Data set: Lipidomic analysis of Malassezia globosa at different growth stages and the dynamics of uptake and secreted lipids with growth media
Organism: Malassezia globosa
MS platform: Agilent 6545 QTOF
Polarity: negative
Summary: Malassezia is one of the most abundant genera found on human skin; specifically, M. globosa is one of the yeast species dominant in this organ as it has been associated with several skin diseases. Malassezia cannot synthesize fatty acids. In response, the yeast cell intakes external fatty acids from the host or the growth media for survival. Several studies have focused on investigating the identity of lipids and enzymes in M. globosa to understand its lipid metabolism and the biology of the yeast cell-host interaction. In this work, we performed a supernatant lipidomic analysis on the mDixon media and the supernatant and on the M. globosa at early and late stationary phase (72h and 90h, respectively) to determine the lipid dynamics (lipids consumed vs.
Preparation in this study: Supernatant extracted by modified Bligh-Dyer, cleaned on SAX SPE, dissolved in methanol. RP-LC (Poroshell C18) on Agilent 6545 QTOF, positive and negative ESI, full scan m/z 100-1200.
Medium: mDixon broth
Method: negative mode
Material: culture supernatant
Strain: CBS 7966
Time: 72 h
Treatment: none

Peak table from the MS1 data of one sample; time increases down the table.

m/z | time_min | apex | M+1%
132.879 | 0.16 | 1.0e3 | -
114.936 | 0.19 | 1.2e3 | -
157.015 | 0.21 | 1.1e3 | -
182.921 | 0.23 | 9.1e2 | -
174.828 | 0.24 | 1.5e3 | -
219.030 | 0.25 | 9.1e2 | -
222.022 | 0.27 | 1.1e3 | -
149.004 | 0.27 | 1.0e3 | -
223.020 | 0.28 | 1.1e3 | -
106.041 | 0.36 | 8.9e2 | -
161.004 | 0.36 | 1.3e3 | -
163.909 | 0.41 | 9.4e2 | -
130.017 | 0.41 | 1.9e3 | -
175.022 | 0.44 | 9.1e2 | -
132.879 | 0.45 | 9.3e2 | -
138.860 | 0.48 | 8.9e2 | -
249.021 | 0.54 | 9.1e2 | -
180.922 | 0.54 | 9.1e2 | -
205.014 | 0.55 | 2.1e3 | -
135.005 | 0.56 | 1.2e3 | -
134.877 | 0.56 | 1.1e3 | -
339.328 | 0.60 | 9.1e2 | -
107.025 | 0.62 | 1.7e3 | -
197.963 | 0.65 | 1.1e3 | -
216.935 | 0.65 | 1.3e3 | -
1233.670 | 0.65 | 1.2e3 | -
1189.645 | 0.66 | 1.5e3 | 69
218.932 | 0.66 | 1.3e3 | -
1146.621 | 0.66 | 9.7e2 | -
878.919 | 0.67 | 1.5e3 | -
608.931 | 0.67 | 2.0e3 | 41
1101.592 | 0.67 | 1.3e3 | 70
1057.565 | 0.67 | 1.3e3 | -
742.879 | 0.67 | 1.2e3 | 61
182.988 | 0.67 | 1.2e3 | -
562.979 | 0.67 | 1.1e3 | 48
969.513 | 0.67 | 9.5e2 | -
427.219 | 0.67 | 8.9e2 | -
1529.855 | 0.68 | 1.9e3 | 61
1485.828 | 0.68 | 1.7e3 | 99
